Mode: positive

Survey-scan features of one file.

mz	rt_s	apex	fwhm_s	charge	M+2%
591.317	290	1.2e4	3	1	-
353.157	290	9.8e3	2	1	-
309.131	291	3.1e4	3	1	-
112.978	291	1.5e4	99	-	-
255.942	292	1.2e4	2	-	-
593.332	293	1.5e4	3	1	-
255.945	294	1.2e4	2	-	-
275.277	294	6.3e4	2	1	-
274.442	294	2.4e4	2	-	-
299.183	294	2.9e4	3	1	-
130.967	294	2.7e4	60	-	-
230.246	295	4.3e4	2	1	-
595.348	296	1.7e4	3	1	-
255.942	297	1.2e4	3	-	-
290.271	297	1.0e5	2	1	2
597.366	298	3.1e4	3	1	8
593.331	298	2.1e4	3	1	-
180.102	298	1.1e4	3	-	-
318.160	298	1.0e4	3	2	-
288.287	299	9.0e3	2	-	-
232.929	301	1.1e5	1	-	-
362.889	301	3.2e4	2	-	-
188.918	301	1.3e4	2	-	-
316.932	301	9.3e3	1	-	-
318.874	301	9.2e3	1	-	-
231.907	301	9.1e3	14	-	-
167.013	301	1.7e4	113	-	-
255.945	301	1.5e4	8	-	-
272.257	302	9.2e3	2	-	-
512.333	302	2.1e4	2	1	-
239.966	303	8.8e3	104	-	-
200.236	304	3.0e4	2	1	-
142.976	304	3.6e4	121	-	-
288.287	305	3.3e4	2	1	-
255.942	305	1.2e4	2	-	-
272.933	305	8.8e3	6	-	-
535.205	306	5.2e4	3	1	110
318.105	307	1.6e4	5	1	48
214.252	309	1.3e4	3	-	-
184.002	310	1.3e4	105	-	-
274.182	310	1.0e4	3	-	-
274.185	310	9.6e3	4	-	-
388.305	311	9.4e3	4	1	-
228.270	313	1.9e4	2	-	-
230.246	313	2.7e4	3	1	-
272.936	313	8.6e3	6	-	-
255.945	314	1.4e4	9	-	-
344.278	314	1.2e4	2	1	-
158.961	315	1.1e4	113	-	-
158.027	316	2.8e4	121	-	-
272.933	316	8.9e3	9	-	-
97.991	317	4.1e4	104	-	-
174.127	319	8.4e4	3	1	-
280.263	319	1.3e4	3	-	-
387.322	320	5.8e4	2	1	-
123.040	320	1.2e4	121	-	-
324.235	320	1.2e4	3	1	-
279.092	321	9.9e3	23	-	-
272.936	322	8.6e3	5	-	-
110.008	324	1.7e4	106	-	-
437.192	325	2.4e4	3	1	-
429.369	326	2.6e4	3	1	-
346.198	326	1.9e4	3	1	-
459.465	327	5.7e4	3	1	-
459.631	327	1.3e4	2	-	-
238.112	327	5.7e4	3	2	-
159.076	327	1.8e4	3	-	-
307.127	327	1.6e4	3	1	-
325.138	327	1.5e4	3	1	-
482.321	327	1.3e4	3	1	-
230.122	327	1.1e4	2	1	-
521.217	327	9.5e3	3	1	-
288.197	328	6.9e4	3	1	4
255.945	328	1.2e4	3	-	-
413.337	329	7.2e4	3	1	3
468.309	330	6.5e4	3	1	3
104.107	330	9.6e3	3	-	-
302.305	330	4.6e4	2	1	-
225.090	330	1.1e4	3	-	-
279.096	331	4.8e4	2	1	-
298.044	331	4.0e4	2	-	-
241.977	331	1.7e4	2	-	-
198.939	331	1.6e4	47	-	-
318.878	331	1.4e4	2	-	-
101.950	331	1.2e4	2	-	-
231.907	331	9.9e3	27	-	-
151.034	331	9.7e3	71	-	-
539.208	331	1.3e4	2	1	-
255.945	332	1.4e4	4	-	-
531.267	332	1.4e4	3	1	-
318.301	332	1.2e4	3	1	-
272.200	333	4.4e4	3	1	-
214.090	333	4.6e4	121	-	-
256.168	333	1.2e4	3	1	-
288.200	334	1.1e5	3	1	5
288.197	335	1.1e5	3	-	-
455.384	335	9.5e3	3	1	-
426.261	336	3.2e4	3	1	-
354.284	337	1.1e5	3	1	2
359.239	337	7.9e4	3	1	3
382.316	337	1.9e4	3	-	-
337.105	337	9.6e4	3	1	2
490.290	337	7.8e4	2	1	-
468.530	337	4.5e4	2	1	-
552.260	337	3.4e4	3	1	6
262.637	337	2.0e4	3	-	-
295.608	337	1.9e4	3	1	-
569.250	337	1.1e4	3	1	-
253.633	338	1.3e5	3	2	-
104.108	338	8.6e4	3	1	-
450.296	338	9.1e3	3	1	-
357.279	339	3.2e4	3	1	-
263.201	339	1.7e4	3	1	-
452.276	340	1.2e4	3	1	-
278.641	340	1.1e4	3	-	-
518.322	340	3.9e4	3	1	5
278.638	340	1.1e4	3	-	-
494.324	341	6.1e4	3	-	-
266.638	341	1.6e4	4	2	-
228.270	341	1.9e4	3	-	-
272.933	341	8.5e3	7	-	-
255.945	342	1.3e4	29	-	-
300.289	343	1.4e4	3	1	-
149.060	345	1.6e4	3	1	-
416.338	346	3.9e4	3	1	-
245.618	346	1.8e4	3	2	-
447.182	346	2.2e4	3	1	-
410.266	346	2.2e4	3	1	6
474.257	346	1.7e4	3	-	-
434.266	346	1.3e4	3	1	-
311.258	346	1.2e4	3	1	-
490.223	347	1.6e4	3	1	-
374.318	347	1.3e4	3	1	-
516.305	348	8.0e4	3	1	-
494.549	348	4.4e4	2	1	-
578.276	348	3.0e4	3	1	-
308.617	348	1.6e4	3	2	-
258.653	348	1.3e4	4	2	-
595.266	348	1.0e4	3	1	-
275.644	348	9.8e3	5	2	-
372.309	349	8.6e4	3	1	-
502.293	349	1.3e4	4	1	-
304.300	349	1.3e4	3	1	-
258.278	349	9.5e3	3	-	-
255.193	350	3.7e4	3	-	-
482.325	350	3.0e4	3	1	-
321.265	351	1.5e4	3	-	-
343.245	352	3.2e4	3	-	-
511.156	352	1.7e4	3	-	-
321.261	352	1.7e4	3	-	-
527.131	352	8.9e3	3	1	-
258.623	353	8.9e3	3	-	-
478.294	353	6.1e4	3	1	4
337.274	353	2.5e4	3	1	-
415.352	353	1.3e4	3	1	-
473.196	353	9.9e3	3	-	-
279.647	354	6.4e4	3	-	-
542.320	354	2.7e4	2	1	-
568.336	354	1.1e4	4	1	-
604.290	354	1.1e4	3	1	-
544.338	355	2.4e4	3	1	-
291.196	356	1.2e4	3	-	-
440.276	356	1.3e4	3	1	-
442.352	356	1.1e4	4	1	-
260.638	357	4.7e4	3	2	-
566.276	357	1.1e4	2	1	-
504.306	358	2.3e4	4	1	5
526.291	358	2.5e4	3	1	-
398.326	359	2.7e4	4	1	8
302.214	359	1.3e4	3	1	-
303.648	359	4.0e4	3	2	-
590.321	359	3.8e4	3	1	-
473.198	360	1.1e5	2	1	3
500.274	360	7.1e4	3	1	-
258.626	360	6.9e4	3	1	-
516.238	360	5.9e4	2	1	-
478.514	360	5.0e4	3	1	-
337.274	360	4.6e4	3	1	-
502.293	360	4.3e4	2	1	-
460.281	360	3.8e4	3	1	-
497.266	360	1.1e4	2	2	-
478.688	360	1.1e4	2	-	-
457.229	360	1.0e4	3	1	-
455.186	360	2.4e4	3	1	-
250.634	360	1.2e4	2	2	-
603.292	360	2.4e4	4	-	-
659.249	360	1.5e4	5	1	-
457.399	360	1.2e4	3	1	-
232.929	361	9.7e4	2	-	-
188.919	361	1.5e4	1	-	-
101.950	361	1.2e4	1	-	-
566.320	361	4.2e4	2	1	-
518.293	361	2.7e4	2	2	-
643.280	361	1.4e4	4	-	-
319.194	361	1.1e4	4	1	-
104.108	361	1.3e5	5	1	-
604.292	361	1.0e5	3	1	6
520.754	361	6.6e4	3	1	-
539.315	361	6.0e4	2	2	-
271.660	361	4.8e4	3	2	-
520.869	361	4.5e4	2	1	-
558.294	361	4.4e4	2	1	6
291.646	361	4.0e4	3	2	-
542.558	361	3.3e4	2	-	-
483.248	361	3.1e4	2	1	-
621.285	361	3.0e4	3	1	-
459.355	361	2.8e4	3	-	-
627.297	361	2.1e4	3	1	13
330.125	361	1.9e4	4	-	-
313.635	361	1.6e4	3	2	-
521.985	361	1.4e4	2	-	-
322.130	361	1.4e4	3	2	-
551.310	361	1.1e4	3	2	-
588.313	361	1.0e4	3	1	-
281.645	361	8.5e3	3	-	-
321.624	362	3.9e4	3	1	-
279.092	362	1.1e4	45	-	-
436.282	362	4.2e4	4	1	4
472.340	363	1.0e4	3	1	-
369.351	364	3.3e4	52	-	-
184.002	364	1.0e4	6	-	-
330.336	365	3.6e4	3	1	-
255.942	365	1.0e4	6	-	-
466.293	366	4.2e4	3	1	-
448.342	366	3.3e4	3	1	-
468.343	367	9.6e3	3	1	-
424.342	367	9.2e4	2	1	-
235.169	367	6.1e4	3	1	-
508.341	368	1.1e5	3	1	3
273.646	368	2.2e4	3	2	-
246.623	369	2.8e4	3	-	-
449.197	369	1.4e4	3	1	-
313.276	369	1.3e5	3	1	2
476.274	369	2.3e4	3	1	-
492.240	369	1.6e4	3	1	-
530.320	369	1.4e4	4	1	-
570.354	369	2.3e4	3	1	8
506.359	369	9.4e3	3	-	-
494.290	370	1.0e4	3	2	-
279.233	370	5.2e4	4	-	-
462.298	370	1.1e5	3	1	3
268.660	370	2.7e4	3	2	-
280.174	370	1.5e4	3	-	-
457.200	370	9.0e3	3	1	-
580.292	370	1.1e5	3	1	4
515.316	370	7.9e4	2	2	-
184.074	370	7.3e4	3	-	-
496.745	370	6.3e4	3	1	-
534.294	370	5.5e4	3	1	8
518.555	370	4.9e4	2	1	-
309.623	370	4.4e4	3	2	-
496.855	370	3.7e4	2	1	-
603.298	370	3.5e4	3	-	-
597.282	370	3.3e4	3	1	-
240.099	370	3.3e4	3	1	-
459.248	370	2.7e4	3	-	-
336.220	370	2.4e4	3	-	-
301.633	370	1.6e4	3	2	-
564.314	370	1.4e4	3	1	23
507.324	370	1.1e4	2	2	-
295.194	370	1.0e4	3	1	-
259.658	370	9.9e3	3	2	-
518.732	370	8.8e3	2	-	-
598.277	370	8.5e3	3	-	-
502.344	371	9.5e3	3	-	-
457.205	371	8.7e3	3	-	-
279.096	371	1.1e4	3	-	-
356.352	373	2.9e4	3	-	-
370.354	373	9.1e3	47	-	-
184.002	374	9.3e3	3	-	-
124.086	374	3.1e4	70	-	-
504.310	374	2.0e4	3	1	-
303.231	374	1.6e4	3	1	-
90.507	374	1.3e4	51	-	-
141.000	374	1.1e4	121	-	-
840.562	375	1.8e4	3	1	16
796.541	375	6.1e4	3	1	9
292.654	375	2.4e4	3	2	-
81.520	375	2.1e4	98	-	-
801.494	375	1.2e4	3	1	-
269.210	376	1.3e5	3	1	-
546.356	376	1.1e5	3	1	4
757.468	376	3.0e4	3	1	-
600.349	376	9.8e3	3	1	15
568.337	376	4.6e4	2	1	-
336.308	376	2.4e4	2	-	-
291.254	376	3.8e4	2	1	-
538.244	376	2.0e4	2	-	-
288.600	376	1.1e4	2	-	-
555.234	376	1.0e4	2	-	-
151.096	376	9.8e3	3	-	-
316.232	376	8.9e3	3	-	-
265.596	376	8.7e3	2	-	-
449.198	377	1.1e5	2	1	3
473.269	377	7.9e4	2	2	-
357.261	377	5.6e4	3	1	-
247.125	377	4.1e4	3	-	-
335.278	377	3.6e4	2	-	-
255.628	377	3.6e4	2	2	-
454.788	377	3.1e4	2	-	-
490.223	377	2.2e4	3	1	-
492.742	377	1.1e4	2	-	-
510.213	377	9.9e3	3	-	-
713.442	377	6.2e4	3	1	8
454.679	377	5.2e4	2	1	-
945.523	377	3.5e4	2	1	-
603.292	377	2.1e4	2	-	-
433.231	377	1.6e4	3	1	-
259.147	377	1.5e4	4	-	-
472.211	377	1.4e4	3	-	-
907.574	377	1.3e4	2	1	-
465.279	377	1.0e4	2	2	-
513.266	377	3.3e4	2	2	-
505.274	377	1.3e4	2	2	-
739.903	377	1.3e4	2	2	-
486.299	378	3.6e4	2	2	-
971.590	378	1.5e4	2	1	-
752.943	378	1.4e4	3	1	-
993.115	378	1.4e4	2	1	-
472.768	378	1.3e4	3	-	-
647.437	378	1.2e4	4	1	-
463.762	378	9.6e3	3	2	-
669.418	378	9.9e4	3	1	7
987.567	378	9.5e4	2	1	-
482.736	378	1.4e4	4	2	-
258.640	378	2.2e4	4	-	-
685.390	378	1.2e4	3	1	-
498.109	379	1.0e5	2	-	-
991.989	379	9.5e4	2	1	-
496.973	379	9.2e4	3	-	-
184.074	379	7.2e4	4	1	-
499.211	379	6.8e4	2	-	-
524.300	379	5.2e4	3	2	-
500.859	379	3.4e4	3	-	-
259.658	379	3.3e4	2	-	-
499.531	379	3.2e4	2	-	-
564.315	379	2.6e4	4	-	-
525.298	379	2.5e4	3	2	-
599.690	379	2.3e4	2	-	-
992.241	379	2.3e4	2	-	-
763.261	379	2.2e4	2	2	-
177.957	379	2.1e4	5	-	-
992.105	379	1.6e4	1	-	-
281.171	379	1.5e4	2	-	-
992.402	379	1.3e4	1	-	-
500.983	379	1.2e4	2	-	-
268.318	379	1.0e4	3	-	-
291.617	379	1.0e4	3	2	-
926.512	379	1.0e4	3	1	-
159.947	379	9.8e3	4	-	-
478.551	379	9.0e3	2	-	-
730.404	379	8.9e3	2	2	-
459.248	379	1.2e5	5	1	4
518.555	379	1.1e5	5	-	-
625.394	379	1.1e5	3	1	5
515.545	379	8.0e4	3	-	-
754.984	379	6.7e4	3	2	-
356.529	379	6.4e4	3	3	-
280.174	379	5.9e4	3	-	-
500.678	379	4.1e4	2	-	-
267.943	379	3.9e4	3	-	-
502.104	379	3.4e4	3	-	-
289.177	379	2.6e4	4	2	-
517.312	379	2.3e4	3	2	-
518.732	379	2.3e4	4	-	-
503.286	379	2.2e4	3	-	-
771.965	379	1.7e4	2	2	-
522.796	379	1.5e4	3	1	-
521.638	379	1.5e4	3	3	-
485.775	379	1.4e4	3	-	-
374.187	379	1.4e4	4	2	-
516.047	379	1.3e4	2	-	-
534.791	379	1.3e4	4	1	14
603.410	379	1.2e4	4	-	-
641.364	379	1.2e4	3	-	-
342.336	379	1.1e4	4	1	-
997.677	379	9.2e3	3	-	-
268.656	379	9.5e4	3	2	-
526.300	379	6.4e4	3	2	-
269.643	379	2.8e4	2	2	-
351.202	379	1.9e4	3	3	-
527.300	379	1.3e4	4	-	-
297.147	379	1.3e4	4	2	-
276.650	380	1.0e5	5	2	-
502.285	380	3.9e4	3	-	-
557.288	380	9.4e3	4	-	-
543.274	380	8.7e3	3	2	-
765.974	380	3.3e4	3	2	-
444.367	380	2.4e4	3	-	-
797.473	380	1.6e4	4	2	-
557.799	380	1.6e4	4	2	-
277.665	380	1.4e4	5	-	-
565.783	380	1.3e4	4	2	-
805.461	380	1.2e4	3	2	-
581.367	380	1.2e5	3	1	4
775.985	380	2.4e4	3	2	-
559.383	380	1.9e4	3	-	-
528.320	381	6.7e4	3	2	-
520.327	381	5.9e4	5	1	-
309.624	381	4.9e4	6	2	-
